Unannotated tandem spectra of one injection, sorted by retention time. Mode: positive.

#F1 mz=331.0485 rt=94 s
strong (>30%): 126.0280 269.0434 270.0620 287.0572 301.9951 306.0713 306.1490 314.0803 317.0221 329.0865
medium (5-30%): 142.0098 157.0616 313.0937

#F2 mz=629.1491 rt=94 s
strong (>30%): 337.0592
medium (5-30%): 279.0498 315.0793 338.0602
weak (<5%): 316.0804 629.1435

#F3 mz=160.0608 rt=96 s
strong (>30%): 101.0460 103.0388 124.1102
medium (5-30%): 64.0389 104.0685

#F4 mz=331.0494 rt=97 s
strong (>30%): 287.0430 305.0679
medium (5-30%): 108.0043 142.0171 213.8857 269.0344 269.1165 270.0358 271.0368 273.0768 277.2668 310.0710 314.0697 329.2786
weak (<5%): 92.9109 152.0038 176.9214 268.7747

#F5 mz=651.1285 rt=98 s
strong (>30%): 315.0776 359.0398
medium (5-30%): 269.0481 360.0426
weak (<5%): 134.0329 255.0361 301.0330 316.0797 317.0794 337.0594 357.0057 403.0055 472.9717 483.4879

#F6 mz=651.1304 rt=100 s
strong (>30%): 315.0786 359.0385
medium (5-30%): 269.0482 316.0784 337.0608 360.0399
weak (<5%): 153.0382 209.9171 218.0749 293.0975 301.0367 318.1997 331.0297 336.8515 338.1082 356.0391 357.0213 361.0343 367.9911 375.0149 400.9516 542.9418 560.8219 562.9314

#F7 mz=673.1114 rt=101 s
strong (>30%): 315.0734 331.0570 337.0630 381.0221 673.1097
medium (5-30%): 138.0620 279.0406 284.9254 290.9992 293.0921 294.1129 316.0883 323.0141 325.0078 338.0459 339.0435 359.0378 383.9760 402.9977 420.9492 434.9656 456.0270 494.9854 564.9178 581.1211 632.0479 632.9515 670.0300
weak (<5%): 256.9557 296.9906 358.8457 398.6656 412.9904 482.0740 579.8737 602.9034

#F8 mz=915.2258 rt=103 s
strong (>30%): 315.0717 331.0437 333.0497
medium (5-30%): 330.3902 331.1874 332.0468 332.7405 339.0554 511.9705 623.1269 624.2686 625.1658 626.0534 627.0893 645.1243 651.1380 684.0278 727.0088 749.0858 859.6221 887.9045
weak (<5%): 146.0485 619.4214

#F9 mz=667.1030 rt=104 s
strong (>30%): 315.0768 375.0139 667.0948
medium (5-30%): 95.0491 257.0627 285.0187 293.0817 316.0822 316.1716 328.9916 331.0424 337.0359 348.0425 375.9884 377.0118 403.0048 490.0390 563.0014 594.9750
weak (<5%): 285.1072 286.0183 296.0143 314.0866 332.3465 333.7609 375.3490 376.1675 376.2853 410.9442 462.6990 477.1271 513.9718 627.9282 628.1320 647.0694 663.5674

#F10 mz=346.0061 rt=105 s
strong (>30%): 112.0939 302.0215
medium (5-30%): 96.0359 97.0401 98.9813 100.0921 101.9803 102.0515 113.1097 113.9685 116.9745 134.0014 161.0052 174.9989 258.0250 259.0369 284.0157 287.1416 299.0482 301.8214 303.0242 304.0426 305.0705 331.0562 340.9742 346.0105
weak (<5%): 111.0938 112.0073 260.2351

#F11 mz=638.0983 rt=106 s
strong (>30%): 293.0949
medium (5-30%): 132.0607 294.0972
weak (<5%): 315.0546 347.0124 348.0658 349.0281 359.0321 375.0176 390.9958

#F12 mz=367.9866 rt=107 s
strong (>30%): 280.0087 323.9990
medium (5-30%): 72.9603 110.9760 125.9441 251.9801 264.9822 265.9856 266.9942 267.2968 281.9756 283.0071 287.0505 317.3058 319.0182 322.2318 324.9966 327.0694 330.0390 331.0302 332.0195 336.9912
weak (<5%): 75.1084 175.8618 277.7822 322.9849 324.3717 324.8701 351.9574

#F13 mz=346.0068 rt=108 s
strong (>30%): 97.0751 112.0965 258.0250 302.0138 303.0211
medium (5-30%): 96.0604 97.0252 97.9712 98.0739 98.9668 99.0337 99.9388 100.9562 113.9578 114.9294 131.0166 134.0011 136.0707 150.9551 172.0210 186.0574 300.2772 301.0408 304.0215 319.0655
weak (<5%): 259.0405 301.8445 304.9290

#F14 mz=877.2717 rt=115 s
strong (>30%): 293.0892 294.0952
medium (5-30%): 153.0926 160.0496 294.7713 295.0928 347.0121 639.0760 677.0263 689.6317
weak (<5%): 313.7792

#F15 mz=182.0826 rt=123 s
strong (>30%): 91.0476 107.0472 119.0446 123.0417
medium (5-30%): 89.0311 92.0494 94.0383 95.0441 103.0518 108.0580 109.0618 121.0478 135.0787 136.0804 137.0665 147.0389
weak (<5%): 93.0333 96.0417 97.9612 112.0372 113.9601 118.0573 118.9298 120.0658 124.0451 132.9645 134.0476 148.0457

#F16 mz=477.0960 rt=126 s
strong (>30%): 302.0149 346.0077
medium (5-30%): 112.0947 113.0970 162.9863 175.9864 300.0182 303.0038 304.0168 337.9720 339.9796 345.0116 347.0032 348.0169 370.9835
weak (<5%): 300.7383 343.9895 348.9675 349.0509

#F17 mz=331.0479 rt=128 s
strong (>30%): 331.0494
medium (5-30%): 288.1491 309.1975

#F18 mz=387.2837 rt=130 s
strong (>30%): 97.0561 109.0598 231.2074
medium (5-30%): 95.0820 104.9291 109.8795 159.0032 246.7370 253.9009 282.7538 283.0374 385.1038 385.3384

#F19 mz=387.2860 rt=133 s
strong (>30%): 97.0572 109.0590 109.1128 256.1638 272.1998 280.8389 289.1970 302.1813 303.0221
medium (5-30%): 96.9958 307.0233 342.2057 382.4321

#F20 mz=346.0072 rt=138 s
strong (>30%): 97.0681 112.0999 302.0212
medium (5-30%): 98.0823 99.9463 100.9462 102.0507 110.9704 111.0900 113.1054 115.9800 116.9961 126.9524 127.9740 129.0078 143.0235 157.0871 258.0532 259.0381 303.0234
weak (<5%): 96.9541 99.0768 101.9594 102.9950 111.9634 141.0094 257.0499 257.9362 260.0312 284.9979 301.7203 301.8253 305.0135

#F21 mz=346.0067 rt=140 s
strong (>30%): 111.0862 112.0966 302.0214
medium (5-30%): 94.0599 97.0711 99.0816 100.0865 100.9841 110.0561 115.9838 116.9788 130.9996 143.1148 145.9871 149.9918 156.0985 164.9669 258.0215 303.0193 304.0315
weak (<5%): 97.9588 99.9581 101.9658 111.9627 113.9840 114.9675 259.0356 285.2273 290.0517 300.1027 303.3356 305.0255 307.7614

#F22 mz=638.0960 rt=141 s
strong (>30%): 293.0930
medium (5-30%): 114.0546 132.0659 294.0932
weak (<5%): 292.8436 347.0083

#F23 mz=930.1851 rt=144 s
strong (>30%): 293.0954 295.0887 639.0958 640.1047 641.0965
medium (5-30%): 132.0635 160.0588 294.0860 295.8632 315.0653 346.9279 348.0070 348.9846 412.9522 638.0967 648.9808
weak (<5%): 292.8236

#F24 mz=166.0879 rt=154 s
strong (>30%): 103.0479 120.0785
medium (5-30%): 91.0470 93.0614 102.0440 104.0552 121.0847
weak (<5%): 105.0537 107.0679

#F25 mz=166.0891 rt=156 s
strong (>30%): 103.0505 120.0783
medium (5-30%): 91.0485 93.0676 104.0506 121.0785
weak (<5%): 102.0391 107.0493 118.0593 119.0643

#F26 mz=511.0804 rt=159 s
strong (>30%): 302.0183 346.0057
medium (5-30%): 98.0724 99.0869 103.0512 103.9433 111.0888 112.0956 120.0724 185.9779 217.0165 258.0351 293.1204 302.8733 317.9602 344.0172 347.0145 348.0152
weak (<5%): 112.9870 187.8180 302.3197 302.7284 303.0901 345.8177

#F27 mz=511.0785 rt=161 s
strong (>30%): 302.0160 303.0267 346.0023
medium (5-30%): 107.0392 111.0832 112.0945 113.0987 116.9858 120.0797 121.0777 258.0457 259.0417 262.9732 289.1174 343.9951 344.7987 345.0144 347.0157 347.2135 349.0217 357.0031 420.9936
weak (<5%): 189.1532 302.2043 305.0167 344.3092 347.4024 362.1688 390.3721

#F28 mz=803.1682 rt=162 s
strong (>30%): 160.0601 293.0942 293.2156 294.1187 639.1035
medium (5-30%): 249.7938 293.7138 295.1950 303.0099 315.0758 316.2106 461.2020 637.5583 638.0730 638.8270 641.0895 641.2098 647.0272 689.0229
weak (<5%): 292.7425

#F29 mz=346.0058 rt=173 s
strong (>30%): 97.0714 112.0973 302.0157 303.0242
medium (5-30%): 96.9522 99.0857 101.9589 110.0628 111.0975 112.9911 113.1010 130.9708 258.0304 259.0298 300.0213
weak (<5%): 97.9547 111.9926 132.9384 133.9966 136.0583 140.0104 143.9575 174.1938 229.9955 264.9758 276.0339 285.0147 288.9054 301.0355 301.7157 302.1466 304.0131 305.8449 333.7901

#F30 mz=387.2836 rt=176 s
strong (>30%): 91.0501 97.0597 102.8782 109.0669 134.1011
medium (5-30%): 107.0756 133.0363 271.1940 373.9510

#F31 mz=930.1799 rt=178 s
strong (>30%): 293.0901 640.0830
medium (5-30%): 132.0668 294.1103 348.0301 358.6973 638.1315 638.9548 641.1249 817.9125 836.0883 869.1273
weak (<5%): 140.1787 392.6997 634.7582 639.4772

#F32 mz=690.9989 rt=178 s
strong (>30%): 603.0227 604.0302 647.0166 648.0233
medium (5-30%): 99.0850 113.1043 218.1408 270.9496 279.9894 297.9313 303.0324 305.0198 324.9628 344.0048 347.0075 348.0092 352.1143 386.0249 399.1252 441.9451 451.0831 456.2421 481.0540 531.9803 547.1241 574.0347 583.9922 585.0372 589.0500 593.1466 601.0179 601.5573 629.7600 630.0363 645.0095 649.9897

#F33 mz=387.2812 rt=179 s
strong (>30%): 387.2838
medium (5-30%): 97.0723 105.0707 109.0851 132.8831 144.1189 271.2138 272.2126 289.2160 343.0196

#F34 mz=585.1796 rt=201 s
strong (>30%): 293.0962
medium (5-30%): 114.0495 132.0668 294.1071
weak (<5%): 102.0500 104.0608 115.0618 160.0641 287.9550 292.8257 295.2390 353.8389 504.0102 522.5832

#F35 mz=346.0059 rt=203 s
strong (>30%): 111.0911 112.0971 302.0112
medium (5-30%): 83.9514 95.9573 97.0677 98.0775 99.0858 99.9802 102.9688 113.1342 114.9728 132.9469 147.0032 258.0207 259.0243 299.0479 300.0169 303.0205 304.0191 346.0062
weak (<5%): 113.0121 118.9930 124.9729 127.9703 134.0222 145.9867 157.0818 158.0041 217.0218 256.9878 300.9055 301.7788 301.8934 302.2928 303.6696

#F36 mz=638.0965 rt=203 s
strong (>30%): 293.0940
medium (5-30%): 132.0657 160.0558 294.0992
weak (<5%): 102.0552 294.1983 347.0161 414.7594

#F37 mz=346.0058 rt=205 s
strong (>30%): 97.0680 111.0867 112.0969 258.0329 302.0143 303.0138
medium (5-30%): 95.0579 99.0844 99.9965 100.9486 101.9528 111.9769 115.9783 119.9586 128.9409 133.9975 156.0789 156.9876 251.9210 276.9594 285.0159 301.0202 301.7818 302.7199 303.2325 346.0023
weak (<5%): 96.9538 109.0672 116.0457 131.0008 254.7906 257.9253 262.8417 277.9533 286.0127 303.3484

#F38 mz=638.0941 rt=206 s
strong (>30%): 293.0947
medium (5-30%): 132.0624 294.0991 347.0175
weak (<5%): 102.0490 114.0514 160.0587 263.7655 638.0960

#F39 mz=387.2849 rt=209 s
strong (>30%): 97.0673 387.2876
medium (5-30%): 109.0731 129.0481 296.9936 305.0236 322.0020
weak (<5%): 300.1119

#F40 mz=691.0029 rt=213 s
strong (>30%): 347.0201 603.0134 647.0111 648.0201
medium (5-30%): 112.1078 113.1016 116.0719 293.1114 294.0926 300.0242 303.0203 346.0188 347.2776 347.7338 358.0102 399.9883 425.0441 452.6729 469.4630 504.0104 570.6993 577.9825 585.0058 586.0054 586.9035 591.0032 601.1073 603.4375 604.0246 624.6934 630.0204 649.0535 650.0372 658.2991 686.7873 689.0266

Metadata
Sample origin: Homo sapiens
MS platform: micrOTOF-Q II
Study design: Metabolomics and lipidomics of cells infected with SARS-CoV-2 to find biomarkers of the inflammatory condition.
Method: HPLC-MS, micrOTOF-Q II
Dataset: Study on the metabolomics and lipidomics approach of cells infected by SARS-CoV-2 virus (Brazil)
